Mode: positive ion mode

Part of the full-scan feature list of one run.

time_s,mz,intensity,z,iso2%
292,486.973,3.4e1,-,-
292,749.090,3.1e1,-,-
293,815.154,1.4e3,1,-
293,1077.173,9.3e2,-,-
293,737.089,8.6e2,1,51
293,436.179,8.1e2,1,-
293,1079.170,4.7e2,-,-
293,647.126,4.7e2,1,-
293,340.078,4.3e2,-,-
293,208.071,3.5e2,-,-
293,394.042,3.1e2,-,-
293,441.135,2.1e2,-,-
293,735.085,2.0e2,1,-
293,231.976,2.0e2,-,-
293,175.040,1.8e2,-,-
293,438.034,1.6e2,1,-
293,339.071,1.4e2,-,-
293,257.103,1.1e2,-,-
293,325.061,8.7e1,-,-
293,350.009,4.4e1,-,-
293,415.017,3.0e1,-,-
293,326.060,2.7e1,-,-
293,169.976,2.5e1,-,-
294,464.209,6.8e1,-,-
296,207.063,6.1e2,-,-
297,737.086,7.8e2,-,-
297,397.006,6.1e2,-,-
297,358.112,4.0e2,-,-
297,739.085,3.6e2,-,-
297,399.003,2.7e2,1,16
297,435.023,1.7e2,-,-
297,734.081,1.1e2,-,-
297,395.008,9.7e1,-,-
298,436.012,1.2e2,-,-
299,141.960,4.9e1,-,-
302,113.965,4.5e1,-,-
303,186.973,5.4e1,-,-
305,140.993,6.2e1,-,-
305,140.953,4.9e1,-,-
306,128.952,2.2e1,-,-
307,111.018,6.7e1,-,-
307,101.009,4.6e1,-,-
307,191.143,2.5e1,-,-
307,112.016,2.5e1,-,-
307,108.964,2.1e1,-,-
308,154.969,3.2e1,-,-
310,184.988,5.7e1,-,-
312,111.019,4.5e1,-,-
312,112.016,2.1e1,-,-
315,125.967,3.1e1,-,-
315,182.964,2.1e1,-,-
316,140.954,5.0e1,-,-
316,142.992,2.2e1,-,-
321,135.971,2.6e1,-,-
324,575.176,5.9e2,1,8
324,207.065,1.2e2,-,-
324,592.174,9.3e1,-,-
324,186.965,6.1e1,-,-
327,154.969,3.7e1,-,-
328,119.959,2.5e1,-,-
330,140.951,4.5e1,-,-
331,140.955,5.0e1,-,-
333,141.959,4.8e1,-,-
338,117.962,7.2e1,1,-
338,139.988,3.6e1,-,-
341,140.991,6.2e1,-,-
342,575.176,8.0e1,-,-
342,186.955,3.8e1,-,-
342,154.971,3.4e1,-,-
343,142.989,2.3e1,-,-
344,369.116,6.1e2,-,-
344,207.066,1.5e2,-,-
344,592.179,9.7e1,1,-
344,371.128,2.5e1,-,-
348,111.018,4.7e1,-,-
349,142.992,2.9e1,-,-
349,191.143,2.7e1,-,-
350,139.989,3.7e1,-,-
352,137.965,4.5e1,-,-
353,140.954,5.5e1,-,-
353,113.962,4.1e1,-,-
353,182.964,3.2e1,-,-
359,369.117,8.1e1,-,-
359,207.064,3.5e1,-,-
365,112.017,2.2e1,-,-
365,178.993,2.2e1,-,-
366,111.019,4.3e1,-,-
366,142.988,2.2e1,-,-
368,141.957,4.8e1,-,-
370,535.181,7.9e1,1,-
371,517.169,1.0e2,1,-
371,575.175,5.6e1,-,-
371,145.954,5.5e1,-,-
371,808.313,3.3e1,-,-
371,592.173,2.6e1,-,-
371,154.970,2.3e1,-,-
371,369.120,2.1e1,-,-
375,140.994,5.4e1,-,-
378,101.966,5.0e1,-,-
378,154.967,3.2e1,-,-
381,543.208,5.9e1,-,-
381,182.964,2.4e1,-,-
381,187.927,2.1e1,-,-
384,138.980,7.4e1,-,-
385,111.019,9.4e1,-,-
385,112.018,4.6e1,-,-
385,535.178,2.8e1,-,-
389,112.962,2.0e1,-,-
391,517.171,3.0e1,-,-
392,115.965,1.9e2,-,-
392,133.975,4.6e1,-,-
392,125.967,3.8e1,-,-
392,178.990,2.1e1,-,-
393,108.960,2.1e1,-,-
395,114.966,2.4e1,-,-
397,187.928,2.4e1,-,-
398,829.307,3.0e1,-,-
399,112.016,2.6e1,-,-
402,117.961,9.5e1,-,-
406,178.990,2.0e1,-,-
410,112.017,4.5e1,-,-
411,184.986,6.7e1,-,-
411,112.956,2.1e1,-,-
414,154.968,3.2e1,-,-
415,142.988,2.5e1,-,-
416,154.971,3.2e1,-,-
419,182.968,2.6e1,-,-
420,140.993,5.2e1,-,-
421,111.019,5.3e1,-,-
421,112.016,3.0e1,-,-
422,109.967,2.2e1,-,-
427,140.953,5.2e1,-,-
427,201.050,4.1e1,-,-
427,154.968,3.4e1,-,-
432,182.962,2.6e1,-,-
432,130.967,2.3e1,-,-
432,114.968,2.1e1,-,-
433,158.962,9.2e1,-,-
433,142.989,2.3e1,-,-
441,135.969,2.0e1,-,-
444,138.980,6.7e1,-,-
445,145.955,6.7e1,-,-
448,184.986,6.4e1,-,-
449,133.976,4.6e1,-,-
450,141.960,6.2e1,-,-
450,142.990,2.3e1,-,-
451,139.989,4.1e1,-,-
452,186.983,4.0e1,-,-
455,178.992,2.3e1,-,-
458,184.989,4.8e1,-,-
459,113.964,5.5e1,-,-
459,186.988,2.9e1,-,-
460,243.884,2.1e1,-,-
461,140.993,6.4e1,-,-
461,135.970,2.7e1,-,-
462,154.967,3.1e1,-,-
462,112.958,2.0e1,-,-
463,182.966,2.4e1,-,-
467,186.971,5.9e1,-,-
467,139.986,3.5e1,-,-
470,178.995,2.3e1,-,-
472,182.962,2.4e1,-,-
473,114.966,2.2e1,-,-
476,100.959,2.1e1,-,-
477,187.926,2.5e1,-,-
484,184.986,6.2e1,-,-
485,128.952,2.4e1,-,-
487,138.982,6.3e1,-,-
487,182.965,2.3e1,-,-
488,187.927,2.7e1,-,-
488,112.015,2.6e1,-,-
493,228.192,3.3e1,-,-
494,128.952,2.0e1,-,-
495,101.010,4.4e1,-,-
495,228.200,4.1e1,-,-
496,154.967,3.2e1,-,-
497,112.960,2.4e1,-,-
501,108.962,2.0e1,-,-
504,125.963,2.6e1,-,-
506,140.994,5.0e1,-,-
506,139.989,4.0e1,-,-
507,137.968,4.2e1,-,-
508,185.925,2.3e1,-,-
509,138.979,5.8e1,-,-
512,111.018,8.2e1,-,-
512,112.015,3.5e1,-,-
515,140.953,4.7e1,-,-
515,182.964,2.7e1,-,-
515,187.928,2.3e1,-,-
515,112.962,2.2e1,-,-
518,133.978,3.2e1,-,-
518,243.887,2.8e1,-,-
521,154.970,2.9e1,-,-
523,184.926,2.1e1,-,-
526,114.965,2.1e1,-,-
527,182.964,2.3e1,-,-
529,142.992,2.9e1,-,-
531,101.508,5.3e1,-,-
532,158.963,8.0e1,-,-
534,100.508,2.6e2,-,-
